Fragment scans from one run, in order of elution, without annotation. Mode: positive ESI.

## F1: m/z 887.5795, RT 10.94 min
No.	mz	RelativeIntensity
1	216.930	18
2	233.093	12
3	239.101	15
4	250.016	16
5	252.984	12
6	267.126	12
7	575.258	19
8	592.273	11
9	594.260	12
10	715.599	12
11	791.445	15
12	827.575	13
13	828.569	21
14	887.571	100

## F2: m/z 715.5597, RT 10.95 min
No.	mz	RelativeIntensity
1	256.959	4
2	293.144	4
3	293.212	69
4	294.219	12
5	319.207	4
6	335.047	4
7	376.025	6
8	376.334	4
9	423.373	4
10	445.357	6
11	461.206	6
12	554.585	4
13	647.417	4
14	715.566	100

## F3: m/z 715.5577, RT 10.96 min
No.	mz	RelativeIntensity
1	111.115	9
2	141.989	8
3	290.145	7
4	293.196	61
5	294.206	30
6	295.216	7
7	345.258	8
8	424.357	7
9	435.325	8
10	445.333	10
11	461.166	7
12	461.201	12
13	592.576	7
14	715.554	100

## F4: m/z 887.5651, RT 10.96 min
No.	mz	RelativeIntensity
1	220.986	8
2	226.956	8
3	362.218	7
4	372.231	7
5	507.411	7
6	587.560	7
7	593.293	10
8	594.323	9
9	671.280	9
10	717.449	12
11	784.360	6
12	818.620	7
13	847.679	8
14	887.567	100

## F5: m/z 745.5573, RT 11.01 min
No.	mz	RelativeIntensity
1	169.988	10
2	177.005	14
3	212.156	9
4	355.282	11
5	360.995	11
6	424.035	12
7	461.194	13
8	463.223	15
9	521.322	41
10	576.521	10
11	633.447	34
12	664.973	9
13	743.479	11
14	745.558	100

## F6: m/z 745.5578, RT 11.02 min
No.	mz	RelativeIntensity
1	189.173	4
2	195.016	5
3	248.930	4
4	280.280	5
5	405.351	5
6	521.308	7
7	552.508	6
8	633.428	16
9	634.438	27
10	635.417	5
11	698.584	4
12	719.488	6
13	743.537	7
14	745.560	100

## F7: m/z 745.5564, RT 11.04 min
No.	mz	RelativeIntensity
1	117.962	11
2	189.111	19
3	232.187	17
4	337.163	11
5	369.135	16
6	409.191	13
7	489.249	15
8	521.313	28
9	633.441	100
10	634.440	20
11	635.430	15
12	658.325	11
13	675.575	12
14	742.675	14

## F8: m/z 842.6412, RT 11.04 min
No.	mz	RelativeIntensity
1	235.102	10
2	252.114	10
3	290.980	10
4	307.032	8
5	565.233	7
6	574.941	8
7	604.435	10
8	708.619	10
9	728.504	9
10	730.586	8
11	731.505	9
12	731.544	11
13	840.646	22
14	842.645	100

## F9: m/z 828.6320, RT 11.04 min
No.	mz	RelativeIntensity
1	129.961	14
2	176.984	10
3	195.123	10
4	207.093	11
5	236.038	9
6	351.188	10
7	391.146	10
8	391.272	48
9	392.281	15
10	451.181	11
11	575.403	21
12	576.395	18
13	717.542	10
14	828.643	100

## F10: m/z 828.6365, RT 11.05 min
No.	mz	RelativeIntensity
1	195.132	8
2	222.171	10
3	321.182	10
4	378.300	8
5	391.237	14
6	391.270	42
7	392.287	16
8	392.330	8
9	393.324	9
10	575.453	13
11	716.524	10
12	739.014	8
13	762.608	8
14	828.637	100

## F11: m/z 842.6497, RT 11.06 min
No.	mz	RelativeIntensity
1	135.121	60
2	227.100	61
3	243.935	60
4	371.170	65
5	393.071	53
6	503.141	83
7	616.364	60
8	730.533	84
9	731.494	52
10	731.590	56
11	777.604	63
12	840.614	100
13	840.653	65
14	840.696	55

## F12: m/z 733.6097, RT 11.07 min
No.	mz	RelativeIntensity
1	182.118	16
2	293.215	14
3	331.003	22
4	434.284	20
5	446.366	13
6	449.276	14
7	461.210	14
8	497.020	18
9	551.361	18
10	564.318	13
11	669.974	14
12	701.590	100
13	702.595	66
14	733.610	41

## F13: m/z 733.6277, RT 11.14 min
No.	mz	RelativeIntensity
1	159.034	11
2	335.209	15
3	337.155	13
4	342.229	9
5	476.224	11
6	507.069	10
7	576.496	10
8	583.234	9
9	701.602	100
10	702.581	43
11	702.666	10
12	731.617	9
13	731.707	12
14	733.626	31

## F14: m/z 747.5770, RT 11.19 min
No.	mz	RelativeIntensity
1	297.050	4
2	411.195	4
3	461.193	4
4	521.311	8
5	523.319	8
6	633.432	20
7	634.371	4
8	634.426	6
9	634.475	4
10	635.452	20
11	744.788	5
12	745.527	36
13	745.564	22
14	747.576	100

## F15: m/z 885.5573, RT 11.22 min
No.	mz	RelativeIntensity
1	272.161	8
2	280.092	9
3	300.974	6
4	459.117	6
5	487.003	7
6	515.237	7
7	746.637	7
8	778.572	7
9	816.525	6
10	826.536	9
11	881.809	9
12	883.198	7
13	883.399	10
14	885.565	100

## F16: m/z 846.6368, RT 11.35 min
No.	mz	RelativeIntensity
1	217.203	16
2	272.027	14
3	378.877	11
4	426.141	15
5	483.156	13
6	521.310	10
7	604.523	12
8	663.457	10
9	708.222	12
10	714.533	15
11	735.449	10
12	735.523	17
13	844.555	15
14	846.628	100

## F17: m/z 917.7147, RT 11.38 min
No.	mz	RelativeIntensity
1	125.139	13
2	156.987	16
3	206.870	13
4	213.110	13
5	319.229	13
6	320.217	14
7	415.863	14
8	499.131	13
9	633.274	13
10	637.533	19
11	638.469	13
12	646.230	13
13	695.004	16
14	917.709	100

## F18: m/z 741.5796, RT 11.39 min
No.	mz	RelativeIntensity
1	133.975	46
2	142.952	55
3	158.046	48
4	173.056	53
5	243.952	46
6	265.966	85
7	319.225	100
8	371.206	66
9	423.359	45
10	464.988	44
11	475.294	43
12	530.384	55
13	587.508	68
14	698.481	66

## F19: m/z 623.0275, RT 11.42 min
No.	mz	RelativeIntensity
1	142.013	16
2	306.926	18
3	309.951	17
4	349.968	18
5	350.950	17
6	373.983	16
7	393.958	39
8	413.987	26
9	455.986	19
10	478.003	54
11	540.011	100
12	541.007	23
13	558.018	27
14	623.030	96

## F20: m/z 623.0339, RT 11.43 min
No.	mz	RelativeIntensity
1	125.133	21
2	186.959	40
3	393.985	22
4	415.974	36
5	435.982	21
6	455.978	20
7	476.003	47
8	477.999	33
9	496.000	21
10	540.020	89
11	558.032	53
12	579.334	22
13	620.396	21
14	623.031	100

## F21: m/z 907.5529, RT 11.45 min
No.	mz	RelativeIntensity
1	158.968	15
2	433.050	14
3	527.363	12
4	553.213	100
5	554.215	14
6	555.224	31
7	556.252	12
8	597.227	15
9	598.236	23
10	613.568	12
11	629.233	61
12	630.247	40
13	678.624	13
14	858.048	13

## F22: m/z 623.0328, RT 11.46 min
No.	mz	RelativeIntensity
1	109.104	14
2	125.997	25
3	332.971	21
4	353.954	28
5	393.987	32
6	413.988	40
7	456.009	25
8	475.981	23
9	477.990	25
10	539.998	81
11	556.020	16
12	558.014	64
13	620.381	28
14	623.031	100

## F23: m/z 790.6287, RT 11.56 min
No.	mz	RelativeIntensity
1	158.963	10
2	198.969	9
3	266.943	9
4	286.962	9
5	377.254	12
6	420.257	22
7	439.226	9
8	658.544	11
9	720.606	9
10	721.225	9
11	722.601	100
12	723.608	48
13	724.610	26
14	786.527	11

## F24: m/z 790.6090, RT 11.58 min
No.	mz	RelativeIntensity
1	176.031	6
2	397.244	5
3	402.283	6
4	420.266	34
5	421.260	14
6	422.257	8
7	478.355	5
8	660.258	5
9	722.619	100
10	722.755	5
11	723.631	43
12	724.659	20
13	788.499	5
14	788.601	5

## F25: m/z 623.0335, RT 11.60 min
No.	mz	RelativeIntensity
1	277.188	13
2	298.267	17
3	331.951	15
4	413.976	22
5	415.942	12
6	415.973	13
7	455.984	20
8	457.965	13
9	475.992	17
10	478.001	30
11	540.004	100
12	540.988	18
13	558.014	27
14	623.025	78

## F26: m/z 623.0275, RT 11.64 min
No.	mz	RelativeIntensity
1	158.994	13
2	268.917	13
3	290.919	13
4	373.969	13
5	393.967	28
6	413.975	14
7	415.977	15
8	475.988	38
9	477.972	35
10	540.006	100
11	541.009	15
12	543.968	13
13	558.015	36
14	621.406	15

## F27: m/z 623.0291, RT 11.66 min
No.	mz	RelativeIntensity
1	119.965	20
2	131.041	18
3	186.966	37
4	268.992	21
5	278.171	19
6	291.943	28
7	331.983	20
8	455.989	19
9	477.985	25
10	540.019	75
11	542.019	20
12	558.047	18
13	620.414	26
14	623.025	100

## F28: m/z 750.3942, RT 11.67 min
No.	mz	RelativeIntensity
1	95.084	5
2	345.027	7
3	463.348	4
4	487.209	4
5	687.480	4
6	693.365	7
7	709.397	100
8	710.394	46
9	711.389	45
10	712.340	13
11	712.382	14
12	746.615	4
13	748.573	7
14	748.636	5

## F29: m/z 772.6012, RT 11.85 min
No.	mz	RelativeIntensity
1	222.961	12
2	416.014	12
3	468.319	12
4	497.349	12
5	549.393	13
6	619.423	16
7	662.516	13
8	704.630	100
9	705.632	57
10	706.573	15
11	706.634	19
12	707.386	11
13	708.001	11
14	727.569	11

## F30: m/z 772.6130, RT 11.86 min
No.	mz	RelativeIntensity
1	290.904	8
2	335.229	9
3	425.104	8
4	510.698	9
5	704.445	8
6	704.604	100
7	705.611	51
8	706.525	10
9	706.610	14
10	706.643	15
11	712.630	10
12	717.326	9
13	726.535	8
14	731.521	9

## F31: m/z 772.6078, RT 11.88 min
No.	mz	RelativeIntensity
1	153.081	17
2	179.026	11
3	335.231	12
4	344.191	9
5	363.219	9
6	402.002	10
7	405.350	10
8	674.808	10
9	701.626	10
10	704.622	100
11	705.626	58
12	706.661	25
13	726.648	19
14	770.634	9

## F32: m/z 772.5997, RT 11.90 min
No.	mz	RelativeIntensity
1	195.003	19
2	209.082	11
3	234.895	10
4	239.087	11
5	333.198	12
6	351.246	14
7	518.239	12
8	703.577	11
9	704.607	100
10	705.629	46
11	706.625	27
12	706.792	13
13	707.541	11
14	755.012	10

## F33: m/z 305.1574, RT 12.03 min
No.	mz	RelativeIntensity
1	204.093	7
2	221.977	7
3	232.094	11
4	238.871	6
5	248.135	6
6	303.141	10
7	305.153	100

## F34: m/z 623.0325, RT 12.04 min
No.	mz	RelativeIntensity
1	232.923	24
2	271.933	20
3	331.942	25
4	393.970	23
5	413.990	20
6	415.973	40
7	455.988	27
8	477.988	31
9	478.029	26
10	539.969	28
11	540.019	100
12	558.020	33
13	621.418	22
14	623.029	83

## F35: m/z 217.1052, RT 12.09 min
No.	mz	RelativeIntensity
1	108.082	5
2	136.923	5
3	146.075	11
4	185.109	5
5	188.068	5
6	201.149	6
7	210.778	5
8	217.105	100

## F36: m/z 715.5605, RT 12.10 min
No.	mz	RelativeIntensity
1	140.974	7
2	262.018	6
3	268.849	7
4	326.865	6
5	386.981	6
6	437.200	7
7	455.211	7
8	459.321	46
9	460.322	28
10	461.195	30
11	462.213	7
12	647.319	8
13	712.451	7
14	715.560	100

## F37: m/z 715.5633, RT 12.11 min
No.	mz	RelativeIntensity
1	112.108	11
2	142.947	8
3	192.109	12
4	217.043	10
5	263.243	12
6	433.316	10
7	437.212	13
8	459.320	57
9	460.318	26
10	461.201	35
11	462.197	13
12	577.512	8
13	644.146	9
14	715.562	100

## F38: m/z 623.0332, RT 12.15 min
No.	mz	RelativeIntensity
1	125.993	9
2	269.938	8
3	331.950	10
4	351.957	11
5	393.968	17
6	413.979	13
7	415.980	15
8	455.989	16
9	475.993	10
10	477.984	30
11	540.004	75
12	541.010	13
13	558.014	31
14	623.031	100

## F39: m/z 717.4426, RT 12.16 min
No.	mz	RelativeIntensity
1	106.969	16
2	124.937	15
3	434.297	15
4	437.196	36
5	459.322	100
6	459.373	22
7	460.326	32
8	461.207	38
9	461.243	24
10	599.515	21
11	601.510	19
12	671.308	13
13	715.564	87
14	717.434	87

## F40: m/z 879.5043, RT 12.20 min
No.	mz	RelativeIntensity
1	203.055	4
2	283.022	21
3	286.952	7
4	286.991	100
5	288.024	4
6	304.998	12
7	305.091	4
8	461.207	5
9	575.500	4
10	576.511	6
11	599.248	6
12	601.231	5
13	765.460	4
14	879.511	45

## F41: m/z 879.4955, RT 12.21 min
No.	mz	RelativeIntensity
1	216.929	4
2	265.005	3
3	268.982	5
4	283.018	19
5	286.993	100
6	288.001	6
7	305.000	5
8	305.046	3
9	461.123	3
10	577.245	2
11	600.521	3
12	861.484	2
13	875.450	3
14	879.491	47

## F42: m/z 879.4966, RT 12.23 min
No.	mz	RelativeIntensity
1	226.951	6
2	268.980	4
3	283.015	19
4	286.994	100
5	287.997	11
6	305.005	8
7	336.924	5
8	474.203	4
9	576.528	4
10	594.549	5
11	740.440	4
12	764.201	4
13	877.480	5
14	879.498	50

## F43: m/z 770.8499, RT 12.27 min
No.	mz	RelativeIntensity
1	100.078	10
2	158.963	27
3	184.073	50
4	184.890	11
5	216.924	8
6	226.950	100
7	227.963	9
8	286.950	9
9	289.098	7
10	294.939	8
11	362.930	36
12	430.912	11
13	498.106	9
14	588.935	8

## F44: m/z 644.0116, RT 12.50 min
No.	mz	RelativeIntensity
1	214.919	16
2	218.876	12
3	230.895	12
4	246.864	10
5	250.940	9
6	318.805	10
7	342.875	13
8	503.716	14
9	539.990	10
10	540.841	10
11	576.141	9
12	601.923	8
13	618.142	12
14	644.006	100

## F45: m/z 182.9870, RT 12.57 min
No.	mz	RelativeIntensity
1	97.970	100
2	98.059	4
3	98.965	7
4	100.939	17
5	113.966	21
6	114.964	7
7	117.992	4
8	118.944	8
9	128.941	12
10	129.987	7
11	131.985	8
12	136.956	6
13	141.964	4
14	159.976	6

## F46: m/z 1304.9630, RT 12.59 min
No.	mz	RelativeIntensity
1	248.902	14
2	683.959	18
3	685.970	7
4	701.955	100
5	702.043	8
6	702.957	11
7	702.992	14
8	703.970	33
9	704.952	11
10	711.962	16
11	712.953	9
12	713.945	11
13	721.947	9
14	851.925	9

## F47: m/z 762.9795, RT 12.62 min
No.	mz	RelativeIntensity
1	230.895	12
2	519.990	12
3	540.012	26
4	544.038	19
5	602.023	38
6	673.961	18
7	677.980	100
8	678.984	30
9	695.951	29
10	695.994	55
11	721.965	90
12	722.958	29
13	739.954	27
14	740.004	17

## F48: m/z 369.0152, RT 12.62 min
No.	mz	RelativeIntensity
1	134.974	44
2	202.838	42
3	210.838	44
4	214.914	100
5	220.917	39
6	227.061	47
7	234.878	49
8	242.076	51
9	247.874	41
10	283.842	41
11	284.286	42
12	299.991	41
13	337.950	43
14	338.818	70

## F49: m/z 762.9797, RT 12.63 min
No.	mz	RelativeIntensity
1	540.012	39
2	602.020	50
3	675.986	18
4	677.955	100
5	677.971	98
6	695.966	61
7	696.964	18
8	705.979	28
9	719.950	22
10	721.948	73
11	722.945	19
12	723.977	18
13	737.920	20
14	739.956	27

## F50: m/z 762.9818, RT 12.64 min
No.	mz	RelativeIntensity
1	448.761	15
2	564.025	15
3	602.028	100
4	675.968	19
5	677.968	89
6	679.005	15
7	693.954	13
8	695.978	51
9	696.968	13
10	696.994	14
11	719.969	17
12	721.961	85
13	722.948	22
14	739.973	21

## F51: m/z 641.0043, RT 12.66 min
No.	mz	RelativeIntensity
1	120.974	20
2	248.910	26
3	340.355	29
4	365.078	28
5	412.224	20
6	451.317	25
7	471.946	19
8	483.259	20
9	499.993	20
10	533.018	29
11	545.688	21
12	602.024	100
13	619.973	25
14	622.040	25

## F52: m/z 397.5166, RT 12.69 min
No.	mz	RelativeIntensity
1	113.962	19
2	115.959	94
3	133.968	100
4	177.975	21
5	277.971	20
6	298.968	34
7	311.950	26
8	316.984	35
9	318.978	31
10	328.976	37
11	336.990	20
12	337.988	28
13	338.980	21
14	346.991	25

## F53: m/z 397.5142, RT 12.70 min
No.	mz	RelativeIntensity
1	115.960	100
2	116.963	11
3	131.975	11
4	133.969	48
5	151.979	17
6	277.968	20
7	298.973	23
8	307.974	10
9	316.983	26
10	328.987	15
11	338.994	17
12	347.003	17
13	353.958	14
14	395.967	12

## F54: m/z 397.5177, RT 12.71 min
No.	mz	RelativeIntensity
1	115.959	100
2	133.972	60
3	134.967	25
4	257.968	14
5	277.969	14
6	295.977	19
7	308.972	28
8	316.977	17
9	328.976	17
10	336.971	16
11	348.982	14
12	358.999	13
13	373.957	16
14	395.967	29

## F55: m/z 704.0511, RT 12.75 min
No.	mz	RelativeIntensity
1	186.903	23
2	331.938	20
3	342.239	15
4	409.312	14
5	500.665	13
6	512.379	21
7	527.630	13
8	602.006	29
9	606.667	18
10	632.788	14
11	640.991	21
12	643.896	14
13	644.019	100
14	697.921	13

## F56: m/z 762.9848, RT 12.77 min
No.	mz	RelativeIntensity
1	477.979	22
2	540.009	16
3	602.016	31
4	622.025	21
5	675.946	25
6	677.964	100
7	678.965	21
8	695.986	41
9	705.969	23
10	719.958	16
11	721.952	82
12	722.960	29
13	739.992	32
14	740.968	17

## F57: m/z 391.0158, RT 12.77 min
No.	mz	RelativeIntensity
1	102.018	79
2	125.962	58
3	149.945	85
4	150.027	76
5	185.019	59
6	270.977	94
7	278.973	87
8	290.995	65
9	292.915	57
10	301.000	100
11	309.149	57
12	311.159	75
13	319.997	59
14	339.996	61

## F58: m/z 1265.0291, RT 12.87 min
No.	mz	RelativeIntensity
1	564.716	6
2	618.638	7
3	620.417	11
4	622.030	32
5	644.009	100
6	644.956	12
7	645.027	11
8	646.027	11
9	729.941	8
10	740.986	6
11	915.547	8
12	944.218	6
13	1066.451	6
14	1112.872	10

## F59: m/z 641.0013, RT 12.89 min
No.	mz	RelativeIntensity
1	292.840	19
2	316.937	21
3	413.995	13
4	461.010	14
5	473.828	11
6	506.776	19
7	562.015	19
8	578.714	14
9	602.024	100
10	602.075	25
11	603.036	15
12	604.013	16
13	621.967	11
14	639.240	11

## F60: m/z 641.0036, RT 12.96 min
No.	mz	RelativeIntensity
1	385.063	14
2	429.968	18
3	454.778	12
4	460.830	21
5	467.764	23
6	483.106	19
7	494.793	18
8	496.856	14
9	518.015	14
10	521.986	11
11	539.997	18
12	599.999	11
13	601.945	15
14	602.026	100

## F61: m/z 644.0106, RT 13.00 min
No.	mz	RelativeIntensity
1	228.975	32
2	246.943	45
3	330.827	31
4	374.837	33
5	429.820	29
6	444.782	28
7	476.929	37
8	540.010	53
9	557.045	28
10	577.942	32
11	582.027	33
12	582.354	37
13	602.024	100
14	641.479	42

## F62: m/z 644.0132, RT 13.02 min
No.	mz	RelativeIntensity
1	249.090	13
2	312.934	10
3	380.830	8
4	456.680	10
5	499.742	9
6	519.973	9
7	521.993	10
8	540.009	10
9	579.940	11
10	582.022	9
11	602.042	46
12	602.117	11
13	639.968	9
14	644.017	100

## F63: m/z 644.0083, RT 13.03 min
No.	mz	RelativeIntensity
1	290.973	9
2	329.960	13
3	336.949	7
4	477.992	12
5	522.007	8
6	528.672	8
7	532.719	8
8	546.717	7
9	557.147	6
10	562.017	7
11	602.019	23
12	619.962	8
13	622.033	7
14	644.010	100

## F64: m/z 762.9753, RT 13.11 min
No.	mz	RelativeIntensity
1	221.106	15
2	602.025	28
3	603.031	18
4	621.073	15
5	622.029	15
6	677.964	100
7	678.964	21
8	679.968	22
9	693.946	15
10	695.976	34
11	719.965	21
12	721.958	58
13	722.956	18
14	739.958	41

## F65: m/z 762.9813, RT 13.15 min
No.	mz	RelativeIntensity
1	393.960	20
2	602.021	56
3	602.110	20
4	623.028	19
5	677.952	100
6	678.952	36
7	678.985	33
8	679.967	21
9	695.958	47
10	696.002	32
11	705.987	17
12	719.965	24
13	721.941	58
14	739.953	38

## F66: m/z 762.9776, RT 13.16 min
No.	mz	RelativeIntensity
1	539.999	18
2	588.610	14
3	602.031	42
4	622.028	24
5	655.988	11
6	675.945	11
7	677.967	100
8	678.960	27
9	695.971	33
10	705.979	11
11	719.980	18
12	721.960	69
13	722.959	24
14	739.972	32

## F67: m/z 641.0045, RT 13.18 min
No.	mz	RelativeIntensity
1	290.926	13
2	326.934	15
3	370.813	12
4	452.691	9
5	452.758	13
6	455.987	13
7	498.730	9
8	538.015	8
9	554.109	11
10	582.018	9
11	601.915	9
12	602.028	100
13	603.022	10
14	622.029	11

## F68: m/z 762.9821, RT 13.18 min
No.	mz	RelativeIntensity
1	539.015	17
2	539.995	49
3	565.037	16
4	584.042	14
5	602.018	55
6	603.013	29
7	675.966	22
8	677.958	100
9	695.979	60
10	705.981	15
11	711.974	14
12	721.940	99
13	722.964	15
14	739.953	53

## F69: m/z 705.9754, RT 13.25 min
No.	mz	RelativeIntensity
1	459.775	9
2	483.123	15
3	543.018	11
4	575.954	10
5	578.015	14
6	580.639	8
7	602.023	25
8	622.033	38
9	623.018	14
10	644.008	100
11	645.014	12
12	680.410	7
13	685.965	10
14	705.979	62

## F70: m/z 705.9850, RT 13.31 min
No.	mz	RelativeIntensity
1	380.868	15
2	392.750	14
3	481.768	13
4	541.020	19
5	553.570	23
6	581.948	14
7	582.006	20
8	602.019	75
9	603.027	21
10	622.037	30
11	644.010	100
12	645.021	20
13	704.439	12
14	705.979	74

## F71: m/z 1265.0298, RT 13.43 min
No.	mz	RelativeIntensity
1	125.032	16
2	280.887	11
3	466.406	13
4	471.748	11
5	496.986	11
6	598.673	12
7	601.156	10
8	644.017	100
9	644.974	14
10	645.029	31
11	944.967	11
12	1010.056	10
13	1154.046	13
14	1181.333	11

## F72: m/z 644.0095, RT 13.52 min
No.	mz	RelativeIntensity
1	183.001	11
2	258.979	11
3	333.954	11
4	361.875	12
5	475.248	10
6	520.004	10
7	541.023	12
8	583.013	11
9	602.027	62
10	603.019	15
11	618.967	10
12	619.961	10
13	622.040	8
14	644.013	100

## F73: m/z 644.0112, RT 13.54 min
No.	mz	RelativeIntensity
1	309.984	17
2	310.990	18
3	354.874	11
4	384.743	15
5	391.967	17
6	394.748	17
7	437.151	12
8	455.996	11
9	472.780	14
10	538.024	12
11	540.021	19
12	602.032	38
13	603.041	13
14	644.013	100

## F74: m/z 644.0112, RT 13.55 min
No.	mz	RelativeIntensity
1	229.956	9
2	273.986	13
3	316.767	11
4	331.975	13
5	342.950	13
6	414.952	9
7	464.086	9
8	517.991	19
9	542.022	15
10	543.020	8
11	581.997	18
12	602.035	26
13	637.949	8
14	644.014	100

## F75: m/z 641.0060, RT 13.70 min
No.	mz	RelativeIntensity
1	289.975	20
2	301.937	12
3	331.974	14
4	424.264	11
5	429.821	12
6	433.966	13
7	451.977	19
8	454.188	12
9	518.010	29
10	539.993	14
11	602.018	100
12	622.064	14
13	630.998	12
14	641.008	36

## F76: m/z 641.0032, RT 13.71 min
No.	mz	RelativeIntensity
1	288.934	13
2	295.200	9
3	296.164	12
4	332.216	9
5	342.019	18
6	415.978	10
7	454.668	9
8	455.912	14
9	518.014	12
10	540.002	14
11	562.021	13
12	582.012	17
13	602.023	100
14	623.034	10

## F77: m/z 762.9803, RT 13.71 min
No.	mz	RelativeIntensity
1	396.976	17
2	462.010	19
3	539.999	20
4	561.012	17
5	600.749	19
6	602.020	31
7	622.041	28
8	677.964	100
9	678.980	27
10	693.938	16
11	695.977	27
12	697.003	21
13	721.957	36
14	739.959	20

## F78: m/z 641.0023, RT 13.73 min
No.	mz	RelativeIntensity
1	240.932	13
2	328.995	17
3	348.006	24
4	374.972	18
5	405.161	14
6	458.369	13
7	468.740	13
8	540.001	40
9	561.995	17
10	582.019	13
11	602.022	100
12	602.140	23
13	606.222	13
14	641.010	47

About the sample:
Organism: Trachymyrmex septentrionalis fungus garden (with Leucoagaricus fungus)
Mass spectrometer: maXis
Study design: Fungus gardens of the ant Trachymyrmex septentrionalis were collected from colonies at several sites and extracted with dichloromethane-methanol. The study is a survey of fungus garden chemistry by LC-MS/MS, with solvent blanks and standard mixes as controls.
Material: fungus garden
Health: healthy
Setting: North Carolina (colony collection site)
Method: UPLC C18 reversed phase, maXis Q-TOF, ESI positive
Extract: dichloromethane-methanol 2:1
Latitude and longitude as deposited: 34.68 N, 78.60 W
Data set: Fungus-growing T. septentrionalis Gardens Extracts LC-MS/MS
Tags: Trachymyrmex septentrionalis
Repository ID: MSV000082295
